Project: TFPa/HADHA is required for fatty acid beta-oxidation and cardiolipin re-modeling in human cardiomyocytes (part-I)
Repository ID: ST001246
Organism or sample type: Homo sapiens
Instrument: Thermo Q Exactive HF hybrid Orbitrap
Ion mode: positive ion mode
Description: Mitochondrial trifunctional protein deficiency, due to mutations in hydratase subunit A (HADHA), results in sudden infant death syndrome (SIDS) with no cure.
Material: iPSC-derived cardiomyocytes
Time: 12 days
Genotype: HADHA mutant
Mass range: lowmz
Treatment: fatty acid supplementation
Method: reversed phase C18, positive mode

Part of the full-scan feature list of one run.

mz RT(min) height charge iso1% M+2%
149.0233 0.11 2.9e6 - - -
198.1765 0.11 2.3e5 - - -
149.0233 0.17 2.9e6 - - -
198.1766 0.25 2.3e5 - - -
149.0233 0.29 2.7e6 - - -
149.0233 0.37 2.8e6 - - -
236.1673 0.37 1.1e6 - - -
211.1932 0.37 4.4e5 - - -
169.0582 0.37 2.3e6 - - -
269.0875 0.37 2.0e6 - - -
244.0790 0.37 7.5e5 - - -
152.0566 0.37 4.7e5 - - -
248.1490 0.38 2.6e6 - - -
291.0695 0.38 1.5e6 - - -
154.0585 0.38 8.7e5 - - -
182.0810 0.38 8.6e5 - - -
338.0502 0.38 7.4e5 - - -
189.0732 0.38 4.6e5 - - -
238.0446 0.38 3.9e5 - - -
150.1124 0.38 3.4e5 - - -
196.8651 0.38 2.7e5 - - -
198.8620 0.38 2.7e5 - - -
364.0531 0.38 2.9e6 - - -
416.0663 0.38 2.0e6 - - -
185.1147 0.38 1.7e6 - - -
218.9196 0.38 1.6e6 - - -
140.0681 0.38 1.5e6 - - -
221.0183 0.38 7.4e5 - - -
208.8908 0.38 5.6e5 - - -
340.0466 0.38 2.5e5 - - -
226.1048 0.39 3.2e6 - - -
158.9640 0.39 2.9e6 - - -
232.8965 0.39 2.1e6 - - -
262.1647 0.39 2.1e6 - - -
160.0344 0.39 1.4e6 - - -
362.9260 0.39 1.4e6 - - -
191.0402 0.39 1.4e6 - - -
294.9387 0.39 1.3e6 - - -
146.0923 0.39 1.2e6 - - -
242.0787 0.39 9.5e5 - - -
234.8936 0.39 8.8e5 - - -
134.0187 0.39 8.2e5 - - -
134.1174 0.39 7.5e5 - - -
164.0291 0.39 6.1e5 - - -
189.1344 0.39 5.8e5 - - -
215.1387 0.39 5.5e5 - - -
205.1206 0.39 5.4e5 - - -
197.1006 0.39 5.2e5 - - -
167.0314 0.39 3.9e5 - - -
150.0137 0.39 3.5e5 - - -
240.1204 0.39 3.2e5 - - -
172.0941 0.39 2.6e5 - - -
232.1542 0.40 3.2e6 1 11 -
244.1542 0.40 2.9e6 1 14 -
357.2493 0.40 2.7e6 1 16 -
146.1174 0.40 1.9e6 - - -
236.0713 0.40 1.9e6 - - -
176.0657 0.40 1.7e6 - - -
179.1284 0.40 1.7e6 2 13 -
241.1544 0.40 1.4e6 - - -
156.0420 0.40 1.4e6 - - -
163.1092 0.40 8.7e5 - - -
150.0582 0.40 6.3e5 - - -
230.1151 0.40 6.1e5 - - -
266.1959 0.40 5.4e5 - - -
205.0971 0.40 5.1e5 - - -
210.0499 0.40 4.8e5 - - -
201.0887 0.40 3.9e5 - - -
177.0245 0.40 3.7e5 - - -
133.0606 0.40 3.6e5 - - -
152.0220 0.40 3.6e5 - - -
234.1252 0.40 3.2e5 - - -
207.0139 0.40 2.6e5 - - -
155.0425 0.40 2.6e5 - - -
317.1147 0.40 3.1e6 1 18 8
175.0016 0.40 2.6e6 - - -
130.0862 0.40 1.5e6 - - -
252.0453 0.40 1.1e6 - - -
135.0028 0.40 1.1e6 - - -
174.1487 0.40 1.1e6 - - -
217.1044 0.40 1.1e6 - - -
148.1139 0.40 9.5e5 - - -
189.1596 0.40 8.9e5 - - -
203.1502 0.40 8.8e5 - - -
205.1545 0.40 7.4e5 - - -
167.0929 0.40 5.2e5 - - -
233.0785 0.40 5.0e5 - - -
139.0501 0.40 4.4e5 - - -
270.9774 0.40 4.1e5 - - -
188.0705 0.40 3.9e5 - - -
206.1750 0.40 3.6e5 - - -
306.0881 0.40 3.3e5 - - -
120.0807 0.40 3.0e5 - - -
268.1518 0.40 3.0e5 - - -
185.1283 0.40 2.7e5 - - -
392.1052 0.40 2.2e5 - - -
173.0784 0.41 2.5e6 - - -
152.0705 0.41 1.9e6 - - -
195.1227 0.41 1.8e6 1 12 -
189.0523 0.41 1.5e6 - - -
